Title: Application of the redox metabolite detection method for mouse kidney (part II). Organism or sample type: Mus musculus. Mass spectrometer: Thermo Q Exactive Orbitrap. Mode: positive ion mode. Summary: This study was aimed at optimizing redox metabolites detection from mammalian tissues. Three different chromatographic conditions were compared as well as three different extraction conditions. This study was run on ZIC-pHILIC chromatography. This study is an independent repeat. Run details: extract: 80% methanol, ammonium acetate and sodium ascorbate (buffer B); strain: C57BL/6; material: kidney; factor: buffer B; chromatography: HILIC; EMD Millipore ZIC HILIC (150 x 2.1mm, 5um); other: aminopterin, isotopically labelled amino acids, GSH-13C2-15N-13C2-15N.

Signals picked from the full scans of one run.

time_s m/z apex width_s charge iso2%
654 389.132 7.8e6 15 1 2
654 383.116 5.9e6 13 1 3
654 447.068 4.3e6 13 1 2
654 305.145 4.3e6 13 1 -
654 198.097 2.4e6 19 1 -
654 300.074 1.2e6 15 1 12
656 104.107 1.4e7 6 - -
656 285.121 5.9e6 15 1 -
656 291.155 3.9e6 17 1 -
656 289.186 3.6e6 15 1 -
656 275.160 3.1e6 15 1 -
656 508.003 1.5e6 19 1 -
658 258.144 1.4e6 19 1 -
660 405.009 3.8e6 17 1 4
660 132.077 2.5e6 19 - -
660 584.089 2.1e6 17 1 5
660 368.121 1.2e6 15 1 -
662 319.161 4.8e6 15 1 3
662 253.118 2.7e6 13 1 -
662 276.119 2.0e6 22 1 -
662 422.036 1.3e6 17 1 -
662 395.025 1.2e6 15 - -
665 484.117 4.3e6 17 1 8
669 358.113 2.2e7 15 1 3
669 364.065 1.8e7 15 1 2
669 386.047 1.7e6 15 1 -
671 258.110 3.2e7 19 1 1
671 380.095 4.6e6 15 1 -
671 291.129 4.0e6 13 1 7
671 396.069 2.1e6 13 1 -
671 162.112 1.2e6 19 - -
673 744.082 7.0e6 13 1 5
673 277.150 2.3e6 15 1 7
673 372.545 1.9e6 13 2 -
675 104.103 2.0e6 13 - -
677 309.165 2.0e6 26 1 -
677 205.155 1.7e6 17 1 -
680 427.095 5.4e7 15 1 8
680 277.103 2.0e7 13 1 1
680 205.118 5.3e6 13 1 -
680 449.077 5.1e6 13 1 7
680 105.104 1.1e6 26 - -
682 105.110 2.0e7 26 1 -
684 243.074 2.3e7 17 1 1
684 104.111 2.3e6 22 - -
684 485.141 2.0e6 15 1 -
684 370.074 1.5e6 13 1 -
686 265.056 2.6e6 22 1 -
688 233.124 1.3e6 15 1 -
690 311.102 4.5e6 13 1 4
690 132.077 1.6e6 15 - -
693 191.103 1.2e6 17 1 -
695 104.107 1.2e8 15 - -
695 175.144 1.9e6 9 - -
701 323.145 1.7e6 20 1 -
708 613.159 2.0e7 11 1 9
708 635.142 2.2e6 13 1 11
710 258.110 5.1e7 9 1 1
710 132.077 8.6e6 9 - -
710 307.083 7.0e6 11 2 -
710 184.073 4.6e6 15 1 -
710 162.112 2.4e6 11 - -
710 242.642 2.4e6 17 2 -
710 147.076 2.1e6 11 - -
710 348.070 1.9e6 11 1 -
710 148.060 1.5e6 13 - -
710 130.050 1.3e6 15 - -
710 316.161 1.1e6 15 1 -
710 118.086 1.1e6 11 - -
714 104.107 1.2e7 9 - -
719 444.032 1.2e6 22 1 -
721 203.150 5.2e6 24 1 -
743 74.096 4.6e6 143 - -
743 206.152 1.5e6 9 2 -
752 298.187 2.7e6 22 1 -
765 732.461 1.5e6 26 - -
765 732.377 1.3e6 24 - -
767 189.160 1.9e7 20 1 -
767 405.009 2.4e6 15 1 3
767 598.068 2.2e6 15 1 5
767 798.957 1.3e6 26 - -
767 799.047 1.3e6 28 - -
767 603.024 1.2e6 17 1 6
767 798.866 1.2e6 26 - -
773 116.071 2.3e6 22 1 -
773 133.097 2.2e6 22 1 -
776 191.139 1.6e6 22 - -
784 347.229 1.7e6 17 1 -
804 161.128 3.9e6 15 - -
819 325.160 1.4e6 20 1 -
834 147.113 8.6e6 9 - -
845 147.113 2.0e7 20 1 1
845 130.086 6.4e6 22 1 -
854 246.181 7.5e6 22 1 1
860 175.119 3.4e6 6 - -
866 175.119 2.1e7 7 - -
868 74.096 3.9e6 10 - -
869 255.097 2.1e6 39 1 -
886 175.119 6.0e7 25 1 -
887 185.127 3.2e6 28 - -
1087 74.096 2.0e6 10 - -
1161 128.953 9.1e6 13 - -
1161 168.946 1.7e6 13 - -
1181 446.846 1.6e6 42 1 -
1184 168.946 3.8e6 34 1 1
1185 128.953 2.3e7 34 1 -
1185 234.917 6.1e6 39 1 1
1185 274.910 4.0e6 42 - -
1187 340.882 2.4e6 43 - -
1187 380.874 1.7e6 42 - -
1187 318.900 1.3e6 42 1 -
1203 250.891 1.3e6 12 - -
1205 144.927 3.9e6 16 1 7
1205 160.901 1.8e6 6 - -
1209 176.875 2.4e6 6 - -
1212 160.901 4.3e6 15 1 1
1224 160.901 3.0e6 6 - -
1229 160.901 2.8e6 22 - -
1235 94.930 3.7e6 34 - -
1236 176.875 1.2e7 36 1 22
1236 314.787 1.6e6 34 1 32
